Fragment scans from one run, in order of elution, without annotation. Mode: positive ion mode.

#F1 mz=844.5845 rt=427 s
{"productMz": [844.584, 815.563, 816.064, 816.565, 814.555, 815.057, 817.065, 719.997, 807.547, 719.490, 785.524, 764.017, 840.849, 763.521, 720.492, 175.109, 799.536, 784.857], "RelativeIntensity": [100.0, 36.5, 25.2, 10.2, 4.9, 2.4, 2.0, 1.5, 1.5, 1.4, 1.3, 1.1, 1.1, 1.0, 1.0, 1.0, 0.9, 0.9]}

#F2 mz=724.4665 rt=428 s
{"productMz": [720.998, 690.471, 690.972, 721.499, 720.498, 685.436, 691.476, 686.441, 691.978, 722.482, 722.000, 719.995, 722.142, 722.809, 702.466, 702.802, 702.131, 692.479], "RelativeIntensity": [100.0, 63.4, 53.8, 37.4, 30.0, 25.2, 25.0, 11.2, 10.5, 8.6, 8.0, 6.6, 5.6, 4.4, 3.8, 2.9, 2.8, 2.0]}

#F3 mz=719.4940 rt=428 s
{"productMz": [719.494, 717.146, 716.811, 717.479, 690.473, 690.973, 717.814, 157.096], "RelativeIntensity": [100.0, 4.0, 3.7, 2.7, 2.6, 1.6, 1.2, 0.8]}

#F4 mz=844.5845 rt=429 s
{"productMz": [844.584, 815.565, 816.066, 816.567, 814.553, 719.492, 719.997, 815.060, 799.872, 785.194, 817.066, 175.108, 800.532, 800.203, 785.527, 551.699, 233.155, 784.853], "RelativeIntensity": [100.0, 20.8, 15.0, 7.0, 3.0, 2.2, 2.0, 1.9, 1.6, 1.4, 1.4, 1.1, 1.0, 1.0, 1.0, 0.8, 0.8, 0.8]}

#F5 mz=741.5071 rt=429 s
{"productMz": [741.507, 717.143, 717.478, 716.811, 739.458, 739.131, 717.810, 738.459, 738.802, 683.119, 737.825, 682.790, 157.098, 718.147, 730.484, 738.135, 738.007, 721.480], "RelativeIntensity": [100.0, 5.7, 4.1, 4.0, 2.6, 1.5, 1.4, 1.3, 1.2, 1.0, 1.0, 0.9, 0.9, 0.8, 0.7, 0.7, 0.7, 0.7]}

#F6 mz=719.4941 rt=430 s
{"productMz": [719.494, 717.145, 716.810, 717.478, 717.813, 157.096], "RelativeIntensity": [100.0, 2.3, 2.1, 1.6, 0.9, 0.7]}

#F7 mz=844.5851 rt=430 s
{"productMz": [844.584, 815.561, 816.065, 816.565, 814.549, 719.997, 719.494, 815.059, 785.189, 785.527, 720.498, 175.109, 784.859, 799.867, 799.531, 117.059, 819.219, 800.532], "RelativeIntensity": [100.0, 8.4, 5.8, 2.5, 2.2, 1.7, 1.6, 1.2, 1.1, 1.0, 0.9, 0.8, 0.8, 0.7, 0.7, 0.7, 0.7, 0.7]}

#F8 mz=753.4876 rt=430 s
{"productMz": [719.494, 719.995, 720.497, 751.169, 750.836, 751.503, 720.999, 751.835, 750.021, 721.500, 750.513, 731.817, 749.515, 736.153, 718.491, 736.494, 685.438, 702.141], "RelativeIntensity": [100.0, 78.3, 44.4, 20.4, 16.6, 14.8, 14.2, 8.2, 5.7, 4.8, 2.4, 1.4, 1.4, 1.3, 1.3, 1.2, 1.1, 1.1]}

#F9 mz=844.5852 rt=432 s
{"productMz": [844.586, 815.563, 816.064, 719.494, 719.996, 785.195, 814.554, 785.524, 784.859, 816.565, 819.217, 815.055, 117.060, 720.496, 800.204, 175.109, 799.533], "RelativeIntensity": [100.0, 4.0, 1.7, 1.6, 1.4, 1.4, 1.2, 1.1, 1.1, 1.0, 0.9, 0.9, 0.9, 0.8, 0.7, 0.6, 0.6]}

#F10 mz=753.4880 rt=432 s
{"productMz": [719.493, 719.996, 720.497, 751.170, 750.835, 720.998, 751.506, 750.020, 751.837, 750.516, 721.500, 749.518, 736.158, 722.002, 685.437, 751.018, 736.492, 718.994], "RelativeIntensity": [100.0, 79.1, 43.9, 20.2, 15.8, 14.1, 13.9, 11.6, 6.8, 4.1, 4.1, 4.1, 1.5, 1.3, 1.3, 1.3, 1.2, 1.0]}

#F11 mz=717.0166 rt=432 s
{"productMz": [157.097, 713.994, 713.492, 698.471, 714.494, 715.220, 714.988, 215.144, 99.047, 698.973, 715.471, 177.094, 699.467, 115.044, 429.275, 353.222, 273.191, 687.793], "RelativeIntensity": [100.0, 83.0, 77.2, 56.1, 49.8, 33.3, 32.5, 31.7, 29.9, 29.2, 21.5, 19.9, 19.1, 16.2, 15.4, 14.8, 14.5, 14.2]}

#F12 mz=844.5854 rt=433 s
{"productMz": [844.585, 785.195, 815.561, 719.495, 785.528, 719.996, 814.553, 816.062, 784.861, 117.060, 819.219, 175.109, 807.551, 819.551, 818.883, 720.501], "RelativeIntensity": [100.0, 1.1, 1.1, 1.1, 1.0, 1.0, 0.9, 0.9, 0.9, 0.8, 0.8, 0.7, 0.6, 0.6, 0.6, 0.5]}

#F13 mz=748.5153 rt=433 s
{"productMz": [748.515, 719.493, 719.996, 720.498, 720.994, 746.498, 157.096, 746.158, 702.472, 727.487, 721.480, 688.131, 685.434], "RelativeIntensity": [100.0, 32.3, 20.4, 6.8, 1.6, 1.2, 1.1, 0.8, 0.6, 0.6, 0.6, 0.5, 0.5]}

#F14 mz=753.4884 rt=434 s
{"productMz": [719.493, 719.995, 720.497, 750.019, 751.170, 720.999, 751.502, 750.833, 749.519, 750.518, 751.835, 721.503, 736.157, 736.494, 751.018, 749.017, 685.440], "RelativeIntensity": [100.0, 77.4, 40.2, 25.6, 17.1, 14.9, 13.7, 13.5, 9.6, 9.1, 6.4, 4.7, 1.9, 1.9, 1.9, 1.4, 1.3]}

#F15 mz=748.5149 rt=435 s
{"productMz": [748.515, 719.494, 719.996, 720.496, 157.096, 746.495, 721.002, 727.151, 726.813, 746.159, 687.797, 727.483], "RelativeIntensity": [100.0, 15.9, 12.0, 4.1, 0.9, 0.7, 0.7, 0.7, 0.5, 0.5, 0.5, 0.5]}

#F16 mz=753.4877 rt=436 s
{"productMz": [719.494, 750.020, 719.996, 720.497, 749.519, 750.522, 751.169, 750.834, 751.502, 720.998, 751.836, 751.025, 749.020, 736.494, 721.501, 736.158, 736.829, 685.438], "RelativeIntensity": [100.0, 94.0, 80.3, 42.2, 32.6, 32.6, 27.1, 23.9, 23.8, 16.6, 11.8, 9.0, 6.5, 5.0, 4.3, 4.3, 3.4, 2.6]}

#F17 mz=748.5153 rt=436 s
{"productMz": [748.515, 719.494, 719.995, 157.096, 720.496, 746.500, 746.169], "RelativeIntensity": [100.0, 5.6, 3.1, 1.1, 1.0, 0.7, 0.6]}

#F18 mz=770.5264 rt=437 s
{"productMz": [770.527, 767.475, 685.433, 751.166, 768.026, 767.785, 767.141, 750.832, 751.503, 768.485, 753.269, 753.524, 722.147, 717.160, 766.818, 712.473, 768.292, 712.147], "RelativeIntensity": [100.0, 2.6, 2.5, 2.3, 2.1, 1.9, 1.7, 1.7, 1.7, 1.4, 1.1, 1.1, 1.1, 1.1, 1.1, 1.0, 1.0, 1.0]}

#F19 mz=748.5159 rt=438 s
{"productMz": [748.515, 719.496, 157.096, 719.997], "RelativeIntensity": [100.0, 1.0, 0.9, 0.6]}

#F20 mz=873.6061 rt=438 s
{"productMz": [873.606, 844.585, 845.086, 845.586, 819.550, 818.882, 819.217, 749.018, 844.083, 853.247, 843.576, 846.088, 853.573, 852.900, 117.059, 748.519, 749.514, 819.890], "RelativeIntensity": [100.0, 21.5, 16.2, 5.9, 2.6, 2.4, 2.4, 2.2, 2.1, 1.9, 1.7, 1.7, 1.6, 1.4, 1.4, 1.4, 1.4, 0.8]}

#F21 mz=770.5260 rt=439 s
{"productMz": [770.525, 767.484, 751.174, 750.834, 721.819, 767.142, 686.435, 768.033, 685.437, 767.806, 746.161, 766.804, 157.096, 722.153, 746.502, 753.017, 768.228, 768.271], "RelativeIntensity": [100.0, 3.6, 2.7, 2.5, 2.3, 2.1, 1.8, 1.6, 1.6, 1.6, 1.4, 1.3, 1.2, 1.2, 1.2, 1.1, 1.1, 1.1]}

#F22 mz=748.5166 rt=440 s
{"productMz": [748.516, 157.097, 746.498], "RelativeIntensity": [100.0, 1.0, 0.6]}

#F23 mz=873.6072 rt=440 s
{"productMz": [873.607, 844.586, 845.085, 845.591, 819.221, 749.018, 748.516, 819.552, 818.886, 843.576, 853.235, 844.077, 853.579, 749.519, 117.060, 819.890, 175.109, 852.911], "RelativeIntensity": [100.0, 8.7, 7.8, 2.7, 2.6, 2.2, 2.1, 2.1, 1.8, 1.6, 1.5, 1.4, 1.2, 1.1, 1.0, 0.8, 0.8, 0.7]}

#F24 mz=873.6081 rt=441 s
{"productMz": [873.607, 844.588, 845.086, 748.522, 819.218, 818.885, 749.017, 853.582, 853.238, 819.550, 845.589, 749.526, 843.573, 175.109, 852.910, 117.060, 819.888, 844.077], "RelativeIntensity": [100.0, 3.5, 3.3, 1.8, 1.8, 1.5, 1.5, 1.4, 1.4, 1.4, 1.2, 1.0, 0.9, 0.9, 0.9, 0.8, 0.8, 0.7]}

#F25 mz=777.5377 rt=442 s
{"productMz": [777.538, 748.516, 749.017, 749.518, 755.846, 775.517, 755.510, 775.192, 775.850, 721.820, 721.488, 756.179, 750.018, 774.854, 722.154, 157.095, 756.514, 742.519], "RelativeIntensity": [100.0, 45.5, 28.7, 10.0, 4.0, 3.4, 3.0, 2.9, 2.9, 2.2, 2.1, 1.8, 1.8, 1.2, 1.2, 1.2, 1.0, 0.8]}

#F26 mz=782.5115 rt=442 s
{"productMz": [748.516, 749.018, 749.520, 779.043, 778.540, 750.021, 779.544, 750.521, 756.174, 721.818, 778.043, 756.509, 721.490, 755.840, 780.185, 780.049, 751.027, 722.153], "RelativeIntensity": [100.0, 93.3, 49.0, 24.6, 19.7, 17.4, 7.3, 4.4, 4.3, 2.6, 2.2, 1.9, 1.9, 1.9, 1.5, 1.4, 1.2, 1.2]}

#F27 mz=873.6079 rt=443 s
{"productMz": [873.607, 844.586, 853.243, 853.579, 819.222, 748.515, 852.908, 845.086, 749.019, 836.575, 819.552, 175.109, 117.060, 749.521, 818.887, 853.912, 843.579], "RelativeIntensity": [100.0, 1.5, 1.4, 1.2, 1.2, 1.1, 1.1, 1.0, 1.0, 0.9, 0.9, 0.9, 0.8, 0.8, 0.7, 0.6, 0.6]}

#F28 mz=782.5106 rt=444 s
{"productMz": [748.516, 749.018, 749.519, 779.041, 778.541, 750.021, 779.542, 756.177, 750.519, 756.517, 755.844, 778.039, 721.821, 780.045, 780.521, 722.159, 755.505, 721.484], "RelativeIntensity": [100.0, 85.6, 48.1, 46.3, 33.7, 17.5, 14.8, 5.9, 4.9, 3.7, 3.7, 3.6, 3.0, 3.0, 2.6, 2.0, 1.6, 1.5]}

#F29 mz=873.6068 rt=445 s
{"productMz": [873.607, 852.909, 853.242, 853.575, 818.885, 819.219, 819.553, 844.585, 748.518, 777.532, 843.576, 837.070, 175.109, 186.100, 749.017, 157.076], "RelativeIntensity": [100.0, 1.4, 1.3, 1.1, 1.0, 1.0, 0.9, 0.8, 0.7, 0.7, 0.7, 0.6, 0.6, 0.6, 0.5, 0.5]}

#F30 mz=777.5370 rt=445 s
{"productMz": [777.537, 748.516, 749.017, 775.522, 775.190, 755.844, 755.507, 774.857, 749.521, 775.858, 756.176, 756.511, 157.096, 721.482, 721.819], "RelativeIntensity": [100.0, 9.4, 6.5, 3.5, 3.0, 2.6, 2.1, 2.0, 1.7, 1.6, 1.4, 1.3, 1.3, 0.6, 0.6]}

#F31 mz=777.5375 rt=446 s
{"productMz": [777.536, 748.516, 775.188, 775.521, 755.842, 755.505, 774.856, 749.018, 775.856, 756.177, 157.095, 749.520, 756.513, 99.047], "RelativeIntensity": [100.0, 3.3, 2.8, 2.8, 2.5, 2.3, 2.2, 2.0, 1.5, 1.4, 1.3, 0.9, 0.7, 0.6]}

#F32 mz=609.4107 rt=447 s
{"productMz": [609.410, 590.061, 590.395, 590.732, 591.068, 104.959, 175.109, 117.059, 228.965, 299.294, 172.956, 606.466, 254.966, 240.950, 438.282, 589.394, 606.411, 565.566], "RelativeIntensity": [100.0, 8.1, 8.0, 5.5, 1.3, 1.2, 1.1, 1.0, 1.0, 0.9, 0.9, 0.9, 0.9, 0.8, 0.8, 0.8, 0.7, 0.7]}

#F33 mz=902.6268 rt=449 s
{"productMz": [902.627, 873.606, 874.108, 874.612, 777.536, 778.037, 872.592, 778.542, 875.110, 899.233, 873.094, 838.896, 824.224, 866.093, 853.238, 898.901, 853.575, 823.560], "RelativeIntensity": [100.0, 22.4, 15.4, 5.9, 4.2, 3.3, 2.3, 2.0, 1.8, 1.5, 1.4, 1.4, 1.3, 1.2, 1.2, 1.1, 1.1, 1.0]}

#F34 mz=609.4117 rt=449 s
{"productMz": [609.411, 590.063, 590.399, 590.730, 240.950, 589.392, 172.955, 184.868, 254.965, 214.951, 282.261, 606.374, 176.042, 607.470], "RelativeIntensity": [100.0, 3.2, 2.6, 2.3, 1.2, 0.9, 0.9, 0.8, 0.7, 0.7, 0.6, 0.6, 0.6, 0.5]}

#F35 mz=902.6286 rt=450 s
{"productMz": [902.629, 873.606, 874.109, 778.036, 874.611, 777.535, 778.542, 873.104, 838.563, 872.597, 838.892, 865.595, 839.230, 117.061, 853.246, 823.886, 866.097, 779.044], "RelativeIntensity": [100.0, 13.5, 10.9, 3.2, 3.2, 3.0, 2.0, 1.7, 1.6, 1.5, 1.3, 1.2, 1.1, 1.0, 1.0, 1.0, 0.9, 0.9]}

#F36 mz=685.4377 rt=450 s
{"productMz": [685.438, 682.454, 682.790, 682.122, 683.464, 683.127, 519.254, 609.409, 172.956, 609.742, 683.788, 682.202, 214.948, 610.071, 658.112, 196.975, 682.953, 660.088], "RelativeIntensity": [100.0, 8.2, 5.1, 3.5, 2.2, 2.1, 1.4, 1.3, 1.3, 1.0, 0.9, 0.8, 0.8, 0.7, 0.7, 0.7, 0.7, 0.6]}

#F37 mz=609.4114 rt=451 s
{"productMz": [609.411, 590.069, 590.398, 590.733, 172.957, 228.964, 186.972, 104.960, 117.060], "RelativeIntensity": [100.0, 1.4, 1.1, 1.1, 0.9, 0.8, 0.7, 0.6, 0.5]}

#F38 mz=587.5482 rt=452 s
{"productMz": [587.547, 519.258, 520.263, 104.960, 254.970, 186.975, 521.258], "RelativeIntensity": [100.0, 6.7, 2.0, 0.9, 0.5, 0.5, 0.5]}

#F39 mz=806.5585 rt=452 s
{"productMz": [806.558, 777.537, 778.039, 778.540, 804.542, 804.875, 804.205, 789.533, 779.047, 789.866, 157.097, 775.526, 772.035, 750.831, 755.848, 790.535, 790.195, 804.742], "RelativeIntensity": [100.0, 32.8, 22.0, 8.1, 7.6, 6.6, 6.0, 1.7, 1.5, 1.4, 1.2, 1.0, 0.9, 0.8, 0.7, 0.7, 0.7, 0.6]}

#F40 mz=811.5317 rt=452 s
{"productMz": [777.538, 778.038, 778.540, 808.062, 807.560, 809.214, 779.044, 809.549, 808.882, 808.563, 789.865, 789.531, 809.877, 790.202, 779.546, 809.068, 807.062, 790.536], "RelativeIntensity": [100.0, 85.5, 50.3, 30.0, 26.7, 18.2, 17.9, 16.3, 13.1, 10.9, 10.2, 9.8, 9.0, 7.5, 4.8, 4.5, 3.7, 3.6]}

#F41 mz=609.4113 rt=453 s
{"productMz": [609.411, 104.959, 254.966], "RelativeIntensity": [100.0, 0.7, 0.5]}

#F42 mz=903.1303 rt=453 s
{"productMz": [903.130, 901.618, 874.105, 873.605, 777.534, 117.060, 874.612, 872.596, 866.090, 778.033, 843.573, 823.563, 824.223, 823.884, 175.107, 778.547, 843.903, 843.234], "RelativeIntensity": [100.0, 9.9, 2.5, 2.4, 1.4, 1.3, 1.0, 1.0, 1.0, 1.0, 0.9, 0.8, 0.8, 0.7, 0.7, 0.7, 0.7, 0.6]}

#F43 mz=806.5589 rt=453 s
{"productMz": [806.558, 777.537, 778.040, 804.542, 778.541, 804.875, 804.203, 157.097, 789.528, 775.193, 775.528, 779.039, 760.517, 780.519, 215.143, 789.859, 790.203, 780.183], "RelativeIntensity": [100.0, 21.6, 16.5, 5.5, 5.2, 4.3, 3.9, 1.3, 1.1, 1.1, 1.0, 0.9, 0.8, 0.8, 0.8, 0.7, 0.7, 0.7]}

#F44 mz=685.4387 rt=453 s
{"productMz": [685.439, 682.789, 682.452, 682.116, 683.119, 609.747, 609.408, 519.260, 683.466, 214.949, 660.093, 660.424, 186.971, 682.195, 628.760, 104.959, 638.093, 176.042], "RelativeIntensity": [100.0, 5.3, 5.1, 3.4, 2.1, 1.9, 1.6, 1.4, 1.4, 1.2, 1.2, 1.1, 1.1, 1.0, 1.0, 0.9, 0.9, 0.9]}

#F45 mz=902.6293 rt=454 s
{"productMz": [902.629, 873.603, 872.599, 175.109, 778.043, 843.569, 865.594, 838.565, 777.535, 858.247, 842.906, 117.060, 843.239, 857.910, 824.228, 806.549, 872.922, 843.908], "RelativeIntensity": [100.0, 1.4, 1.1, 0.9, 0.9, 0.9, 0.8, 0.8, 0.8, 0.8, 0.8, 0.7, 0.7, 0.7, 0.6, 0.6, 0.6, 0.6]}

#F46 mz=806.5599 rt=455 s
{"productMz": [806.560, 777.537, 778.039, 804.541, 804.208, 804.877, 778.538, 157.097, 789.863, 789.533, 760.515, 780.188, 779.040, 760.181, 775.535, 99.048, 371.231, 780.862], "RelativeIntensity": [100.0, 9.8, 6.7, 3.4, 2.7, 2.6, 2.5, 1.2, 1.1, 0.9, 0.8, 0.7, 0.7, 0.6, 0.6, 0.6, 0.5, 0.5]}

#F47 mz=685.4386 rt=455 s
{"productMz": [685.438, 682.451, 682.786, 682.123, 629.092, 628.761, 629.430, 609.746, 609.411, 214.947, 683.124, 519.253, 658.439, 660.767, 660.428, 610.073, 683.463, 667.788], "RelativeIntensity": [100.0, 4.9, 3.0, 2.1, 2.0, 1.9, 1.5, 1.5, 1.3, 1.3, 1.3, 1.2, 1.1, 1.0, 1.0, 0.9, 0.9, 0.7]}

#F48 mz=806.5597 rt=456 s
{"productMz": [806.559, 777.539, 804.542, 778.040, 804.868, 804.206, 157.095, 775.524, 760.509, 99.046, 778.537, 760.180, 789.527, 789.867, 206.119], "RelativeIntensity": [100.0, 3.2, 2.1, 1.9, 1.4, 1.3, 1.3, 0.8, 0.7, 0.7, 0.7, 0.6, 0.6, 0.5, 0.5]}

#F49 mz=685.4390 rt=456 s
{"productMz": [685.439, 628.757, 682.449, 629.091, 682.121, 609.410, 682.789, 683.458, 609.752, 629.427, 610.081, 660.087, 667.765, 683.128, 172.956, 176.042, 658.439, 519.259], "RelativeIntensity": [100.0, 3.0, 2.5, 2.0, 1.7, 1.7, 1.6, 1.3, 1.2, 1.1, 1.1, 1.0, 0.9, 0.9, 0.9, 0.9, 0.9, 0.6]}

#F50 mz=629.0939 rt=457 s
{"productMz": [629.094, 609.412, 609.745, 610.079, 610.413, 627.417, 608.736, 609.071, 172.955, 610.749, 175.106, 627.519, 254.968, 559.519, 389.234, 626.267, 611.092, 176.042], "RelativeIntensity": [100.0, 23.4, 14.6, 9.1, 4.0, 1.8, 1.8, 1.6, 1.2, 1.1, 0.9, 0.8, 0.7, 0.7, 0.6, 0.6, 0.6, 0.6]}

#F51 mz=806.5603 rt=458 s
{"productMz": [806.560, 157.096, 804.210, 804.542, 804.877, 777.532, 778.037, 775.194], "RelativeIntensity": [100.0, 1.4, 0.9, 0.9, 0.8, 0.7, 0.7, 0.5]}

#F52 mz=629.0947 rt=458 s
{"productMz": [629.093, 609.747, 609.411, 610.080, 610.416, 627.532, 627.412, 609.080, 608.738, 186.975, 610.755, 172.955, 240.947, 627.280, 117.061, 559.510, 626.279, 626.915], "RelativeIntensity": [100.0, 12.5, 12.2, 6.2, 2.0, 1.4, 1.4, 1.2, 1.2, 0.8, 0.7, 0.7, 0.7, 0.6, 0.6, 0.5, 0.5, 0.5]}

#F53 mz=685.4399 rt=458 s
{"productMz": [685.438, 628.757, 629.423, 629.093, 682.451, 658.450, 682.786, 519.252, 683.446, 647.363, 104.959, 658.113, 609.409, 628.087, 609.742, 660.093, 610.076, 629.768], "RelativeIntensity": [100.0, 2.3, 2.0, 1.7, 1.7, 1.6, 1.5, 1.3, 1.0, 1.0, 0.9, 0.9, 0.8, 0.8, 0.8, 0.8, 0.7, 0.7]}

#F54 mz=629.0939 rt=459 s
{"productMz": [629.094, 609.413, 609.747, 610.082, 610.417, 627.416, 608.739, 104.958, 115.045, 172.952, 627.525, 609.077, 254.965], "RelativeIntensity": [100.0, 9.0, 7.9, 3.7, 1.6, 1.4, 1.2, 1.2, 0.7, 0.7, 0.6, 0.6, 0.5]}

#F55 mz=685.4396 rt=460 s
{"productMz": [685.438, 628.761, 629.091, 647.367, 629.421, 609.404, 682.443, 682.785, 519.262, 610.084, 648.371, 214.948, 683.461, 609.750, 663.102, 628.423, 682.137, 683.123], "RelativeIntensity": [100.0, 3.4, 3.1, 3.0, 1.6, 1.3, 1.2, 1.1, 1.1, 1.0, 1.0, 0.8, 0.8, 0.8, 0.7, 0.7, 0.7, 0.7]}

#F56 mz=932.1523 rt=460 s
{"productMz": [932.153, 902.627, 903.130, 930.642, 903.633, 872.585, 906.614, 806.558, 807.056, 904.134, 877.261, 906.949, 906.276, 872.926, 873.260, 907.281, 902.117, 876.924], "RelativeIntensity": [100.0, 21.2, 15.9, 13.7, 6.7, 4.8, 3.9, 3.8, 3.3, 3.2, 2.9, 2.9, 2.8, 2.5, 2.1, 1.9, 1.9, 1.9]}

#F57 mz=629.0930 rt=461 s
{"productMz": [629.092, 609.411, 609.747, 610.079, 627.412, 610.411, 608.734, 117.059], "RelativeIntensity": [100.0, 4.0, 3.4, 2.7, 0.9, 0.9, 0.7, 0.6]}

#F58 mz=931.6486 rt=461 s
{"productMz": [931.648, 902.623, 903.127, 906.608, 872.589, 807.059, 906.277, 906.947, 877.261, 806.560, 903.626, 872.925, 807.563, 876.921, 872.257, 873.253, 877.599, 901.621], "RelativeIntensity": [100.0, 8.4, 5.9, 3.7, 3.4, 3.4, 3.2, 3.0, 2.9, 2.7, 2.6, 2.2, 1.9, 1.9, 1.8, 1.7, 1.7, 1.5]}

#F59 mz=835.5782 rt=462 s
{"productMz": [835.580, 806.558, 807.059, 807.563, 809.212, 809.546, 685.437, 809.884, 775.198, 686.440, 808.061, 157.096, 808.884, 774.850, 775.524, 775.859, 800.558, 779.530], "RelativeIntensity": [100.0, 40.2, 32.4, 10.4, 8.5, 7.3, 5.1, 4.5, 2.9, 2.8, 2.7, 2.7, 2.7, 2.6, 2.6, 2.0, 2.0, 1.4]}

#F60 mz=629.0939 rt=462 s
{"productMz": [629.093, 609.412, 609.746, 610.080, 627.407, 172.954, 438.281], "RelativeIntensity": [100.0, 1.9, 1.5, 1.0, 0.7, 0.6, 0.5]}

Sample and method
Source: Paenibacillus
Instrument: impact HD
Time: 48 h
Medium: BHI
Material: bacterial culture extract
Title: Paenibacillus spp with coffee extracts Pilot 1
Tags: Paenibacillus, Coffee
